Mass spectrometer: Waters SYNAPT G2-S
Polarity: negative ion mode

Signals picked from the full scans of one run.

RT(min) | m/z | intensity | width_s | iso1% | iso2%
1.95 | 281.078 | 2.1e3 | 4 | - | -
1.95 | 202.107 | 1.8e3 | 6 | - | -
1.95 | 339.064 | 1.7e3 | 6 | - | -
1.95 | 147.030 | 1.5e3 | 4 | - | -
1.95 | 187.060 | 1.5e3 | 11 | - | -
1.95 | 209.029 | 1.1e3 | 11 | - | -
1.95 | 150.055 | 1.1e3 | 5 | - | -
1.95 | 337.147 | 1.0e3 | 9 | - | -
1.95 | 421.040 | 9.7e2 | 5 | - | -
1.95 | 715.221 | 9.4e2 | 3 | - | -
1.95 | 245.113 | 8.2e2 | 5 | - | -
1.95 | 324.109 | 5.9e2 | 8 | - | -
1.95 | 433.162 | 5.7e2 | 9 | - | -
1.97 | 609.138 | 4.0e3 | 4 | 34 | -
1.97 | 135.044 | 3.9e3 | 4 | - | -
1.97 | 152.034 | 3.5e3 | 7 | - | -
1.97 | 249.005 | 3.1e3 | 4 | - | -
1.97 | 783.131 | 2.9e3 | 5 | - | -
1.97 | 389.087 | 2.8e3 | 3 | - | -
1.97 | 234.077 | 2.2e3 | 4 | - | -
1.97 | 284.023 | 2.1e3 | 5 | - | -
1.97 | 309.008 | 2.0e3 | 3 | - | -
1.97 | 198.076 | 1.2e3 | 9 | - | -
1.97 | 311.121 | 7.8e2 | 6 | - | -
1.97 | 298.000 | 6.2e2 | 6 | - | -
1.99 | 228.032 | 3.0e3 | 4 | - | -
1.99 | 193.034 | 2.8e3 | 7 | - | -
1.99 | 419.187 | 2.5e3 | 7 | - | -
1.99 | 388.139 | 2.4e3 | 3 | - | -
1.99 | 619.124 | 2.4e3 | 3 | - | -
1.99 | 268.941 | 1.9e3 | 4 | - | -
1.99 | 333.116 | 1.7e3 | 4 | - | -
1.99 | 303.143 | 1.1e3 | 16 | - | -
1.99 | 165.019 | 9.3e2 | 9 | - | -
1.99 | 189.281 | 9.2e2 | 4 | - | -
1.99 | 319.097 | 6.5e2 | 11 | - | -
2.00 | 306.099 | 4.4e3 | 5 | - | -
2.00 | 149.027 | 4.1e3 | 3 | - | -
2.00 | 361.110 | 3.3e3 | 4 | - | -
2.00 | 403.192 | 2.8e3 | 4 | - | -
